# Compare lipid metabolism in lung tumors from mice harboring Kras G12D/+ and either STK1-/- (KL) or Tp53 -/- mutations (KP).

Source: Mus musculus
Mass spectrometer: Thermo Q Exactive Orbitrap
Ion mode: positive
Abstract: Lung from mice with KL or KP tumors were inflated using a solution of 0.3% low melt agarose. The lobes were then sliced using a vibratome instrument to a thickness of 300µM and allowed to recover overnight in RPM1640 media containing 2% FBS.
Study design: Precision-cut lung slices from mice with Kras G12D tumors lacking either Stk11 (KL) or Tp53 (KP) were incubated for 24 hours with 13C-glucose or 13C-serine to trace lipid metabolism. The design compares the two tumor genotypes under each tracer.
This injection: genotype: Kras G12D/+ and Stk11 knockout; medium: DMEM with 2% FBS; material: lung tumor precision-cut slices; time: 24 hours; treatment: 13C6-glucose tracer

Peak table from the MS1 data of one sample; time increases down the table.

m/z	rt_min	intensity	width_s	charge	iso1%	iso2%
1531.182	11.90	5.0e6	5	1	80	80
1527.168	11.90	3.8e6	5	1	77	-
727.576	11.90	1.4e6	6	-	-	-
768.603	11.90	8.4e6	7	-	-	-
1559.194	11.90	2.4e6	5	1	54	-
777.565	11.90	1.7e6	5	-	-	-
1535.128	11.90	1.1e6	7	1	101	-
801.632	11.91	3.1e6	6	-	-	-
1480.075	11.91	2.9e6	4	1	91	-
778.573	11.92	2.1e6	8	-	-	-
1460.152	11.92	1.9e6	6	1	98	80
734.512	11.92	1.6e6	4	-	-	-
1412.103	11.92	1.2e6	7	-	-	-
723.515	11.93	1.1e7	7	1	24	-
766.595	11.93	5.7e6	7	-	-	-
757.580	11.93	2.6e6	7	-	-	-
1510.128	11.93	1.6e6	3	1	95	-
1505.078	11.93	1.4e6	3	-	-	-
1422.091	11.93	1.4e6	10	-	-	-
1533.113	11.93	1.3e6	4	-	-	-
714.565	11.93	1.2e6	10	-	-	-
1430.059	11.93	1.1e6	5	1	116	-
1463.031	11.93	9.1e5	4	-	-	-
1474.083	11.94	8.5e6	4	1	104	52
842.627	11.94	7.9e6	6	1	55	-
1382.096	11.94	1.7e6	4	1	78	-
816.590	11.94	1.4e6	10	-	-	-
762.505	11.94	1.3e6	5	-	-	-
1480.036	11.95	4.7e6	5	1	82	51
1483.048	11.95	3.8e6	3	1	93	-
599.503	11.95	3.7e6	6	1	47	-
1459.049	11.95	3.7e6	4	1	60	-
1432.077	11.95	3.6e6	4	1	71	-
731.574	11.95	3.0e6	6	-	-	-
1408.075	11.95	2.1e6	3	1	99	-
750.557	11.95	1.9e6	4	-	-	-
707.610	11.95	1.7e6	5	1	68	79
768.582	11.95	1.6e6	4	1	55	90
1406.059	11.95	1.2e6	4	1	111	-
1439.087	11.95	1.1e6	9	-	-	-
